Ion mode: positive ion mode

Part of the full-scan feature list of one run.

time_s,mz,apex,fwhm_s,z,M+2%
6,139.961,1.5e1,3,-,-
8,158.002,2.7e1,10,-,-
14,186.956,3.2e1,4,-,-
15,128.953,3.9e1,11,-,-
18,186.954,2.0e1,3,-,-
20,145.939,2.9e1,5,-,-
20,158.001,2.1e1,7,-,-
22,117.939,2.1e1,3,-,-
23,158.961,7.3e1,21,-,-
24,143.963,2.6e1,6,-,-
26,117.937,2.0e1,6,-,-
29,186.953,3.0e1,8,-,-
31,158.000,1.6e1,4,-,-
31,114.971,1.5e1,6,-,-
33,117.941,2.1e1,8,-,-
36,130.971,3.9e1,3,-,-
37,128.955,3.7e1,5,-,-
40,130.969,3.2e1,4,-,-
40,145.931,2.2e1,6,-,-
41,146.166,3.8e1,3,-,-
42,752.791,4.4e1,3,-,-
42,152.038,3.7e1,4,-,-
42,724.809,3.5e1,4,-,-
42,133.001,3.4e1,5,-,-
42,986.705,2.3e1,3,-,-
42,338.906,1.9e1,2,-,-
43,450.873,8.0e1,3,-,-
43,754.790,7.5e1,3,-,-
43,496.873,7.0e1,4,-,-
43,556.814,6.9e1,4,-,-
43,703.730,6.4e1,4,-,-
43,110.321,6.3e1,3,-,-
43,757.771,5.8e1,4,-,-
43,482.822,5.4e1,3,-,-
43,529.829,5.3e1,3,-,-
43,871.725,5.1e1,4,-,-
43,497.871,4.9e1,4,-,-
43,726.800,4.4e1,4,-,-
43,841.749,3.9e1,3,-,-
43,984.729,3.9e1,4,-,-
43,115.993,3.8e1,4,-,-
43,567.807,3.4e1,4,-,-
43,110.547,3.4e1,3,-,-
43,559.809,3.2e1,3,-,-
43,713.745,2.9e1,3,-,-
43,813.753,2.9e1,4,-,-
43,110.771,2.4e1,4,-,-
43,204.963,2.0e1,3,-,-
43,906.680,1.7e1,3,-,-
43,441.842,8.5e1,4,-,-
43,386.896,8.3e1,4,-,-
43,452.867,7.7e1,4,-,-
43,755.788,7.0e1,4,-,-
43,584.841,6.8e1,3,-,-
43,100.030,6.5e1,4,-,-
43,868.760,6.2e1,2,-,-
43,256.932,6.1e1,4,-,-
43,783.757,6.1e1,3,-,-
43,416.845,6.0e1,4,-,-
43,753.792,5.7e1,2,-,-
43,870.738,5.4e1,3,-,-
43,442.844,5.3e1,4,-,-
43,298.928,5.2e1,3,-,-
43,784.749,4.5e1,3,-,-
43,232.918,3.5e1,4,-,-
43,105.007,3.0e1,4,-,-
43,153.036,2.9e1,3,-,-
43,637.773,2.7e1,4,-,-
43,696.816,2.4e1,4,-,-
43,999.684,2.0e1,2,-,-
44,555.811,8.3e1,3,-,-
44,411.896,8.2e1,3,-,-
44,296.930,7.8e1,3,-,-
44,557.815,7.1e1,4,-,-
44,451.880,6.2e1,3,-,-
44,899.717,4.3e1,4,-,-
44,123.047,4.1e1,4,-,-
44,117.952,3.7e1,4,-,-
44,483.825,4.7e1,4,-,-
44,367.855,3.8e1,4,-,-
45,569.794,3.8e1,4,-,-
45,130.019,2.8e1,5,-,-
47,358.814,7.2e1,2,-,-
48,1058.346,8.5e1,3,-,-
48,207.885,8.2e1,2,-,-
48,770.535,6.2e1,4,-,-
50,348.760,8.1e1,5,-,-
50,484.679,6.1e1,3,-,-
50,134.045,6.0e1,4,-,-
51,120.070,7.0e1,2,-,-
51,336.930,4.7e1,4,-,-
51,149.063,7.5e1,5,-,-
51,131.053,6.5e1,4,-,-
52,310.809,7.4e1,4,-,-
52,203.050,4.9e1,3,-,-
52,298.974,4.4e1,3,-,-
52,284.994,3.5e1,4,-,-
52,343.065,3.2e1,3,-,-
53,197.002,5.3e1,2,-,-
53,513.083,4.9e1,3,-,-
54,204.865,4.1e1,2,-,-
55,129.059,4.1e1,3,-,-
55,523.145,7.8e1,2,-,-
55,432.143,7.7e1,3,-,-
55,193.067,5.4e1,2,-,-
55,115.043,5.0e1,4,-,-
55,109.031,4.2e1,2,-,-
56,136.064,8.5e1,2,-,-
56,163.059,8.5e1,3,-,-
56,618.179,6.0e1,3,-,-
56,112.055,5.4e1,2,-,-
56,133.060,3.4e1,5,-,-
56,106.052,2.3e1,9,-,-
56,174.074,8.5e1,2,-,-
56,1749.364,8.1e1,3,-,-
56,146.092,6.1e1,2,-,-
56,645.113,5.2e1,3,-,-
56,576.062,4.7e1,3,-,-
56,526.123,4.5e1,4,-,-
56,367.090,3.3e1,4,-,-
57,279.032,7.6e1,3,-,-
57,461.180,6.5e1,4,-,-
57,1227.248,3.9e1,4,1,-
57,799.065,5.7e1,3,-,-
57,354.083,4.9e1,4,-,-
57,728.079,4.5e1,3,-,-
58,396.007,3.3e1,3,-,-
58,169.011,6.4e1,4,-,-
58,607.025,3.7e1,3,-,-
58,105.114,1.8e1,9,-,-
59,244.982,7.4e1,3,-,-
59,585.060,7.4e1,4,-,-
59,1101.006,3.8e1,3,-,-
59,1443.076,2.3e1,2,-,-
59,243.987,5.9e1,3,-,-
59,143.037,2.8e1,4,-,-
60,265.000,6.0e1,2,-,-
60,499.082,4.5e1,6,-,-
60,565.015,4.0e1,4,-,-
60,861.039,2.8e1,5,-,-
60,873.999,2.5e1,6,-,-
60,652.877,2.1e1,6,-,-
60,456.991,2.7e1,4,-,-
60,626.030,2.3e1,6,-,-
60,432.991,2.0e1,7,-,-
61,165.051,4.9e1,13,-,-
61,463.031,3.1e1,8,-,-
61,508.992,1.9e1,5,-,-
61,463.039,3.9e1,5,-,-
61,781.081,1.6e1,6,-,-
62,805.119,4.3e1,5,1,-
62,454.977,4.1e1,5,-,-
62,1201.125,3.5e1,3,-,-
62,174.890,2.4e1,4,-,-
62,397.028,2.1e1,5,-,-
62,841.155,1.5e1,3,-,-
62,123.048,3.9e1,4,-,-
62,518.974,3.9e1,4,-,-
62,210.940,2.2e1,8,-,-
63,476.128,4.1e1,5,-,-
63,396.008,4.3e1,6,-,-
63,383.622,1.7e1,4,-,-
64,486.001,1.8e1,7,-,-
65,127.043,4.3e1,4,-,-
65,138.054,2.5e1,14,-,-
65,175.120,2.1e1,6,-,-
65,184.072,2.0e1,5,-,-
66,247.033,6.3e1,4,-,-
66,393.961,1.8e1,3,-,-
67,490.141,3.3e1,4,-,-
69,230.986,5.6e1,7,-,-
69,123.050,3.5e1,8,-,-
69,335.963,3.4e1,6,-,-
70,215.014,2.4e1,4,-,-
70,589.018,3.3e1,3,-,-
71,129.022,5.9e1,6,-,-
71,139.041,3.5e1,4,-,-
71,489.154,2.8e1,5,-,-
71,393.963,2.4e1,3,-,-
71,305.121,2.2e1,7,-,-
72,129.019,6.2e1,5,-,-
72,150.061,2.7e1,4,-,-
72,215.010,2.6e1,4,-,-
72,277.015,5.3e1,7,-,-
72,589.026,4.3e1,11,-,-
73,139.002,5.2e1,10,-,-
73,490.149,2.6e1,9,-,-
73,397.021,2.4e1,3,-,-
74,396.017,3.7e1,9,-,-
74,145.049,1.9e1,9,-,-
74,362.984,3.8e1,8,-,-
74,314.058,1.8e1,6,-,-
74,393.953,1.7e1,3,-,-
75,365.087,5.7e1,7,-,-
75,134.050,2.0e1,9,-,-
75,116.069,1.6e1,4,-,-
75,437.946,1.8e1,4,-,-
76,130.053,4.2e1,6,-,-
76,141.962,2.9e1,3,-,-
76,545.045,2.1e1,6,-,-
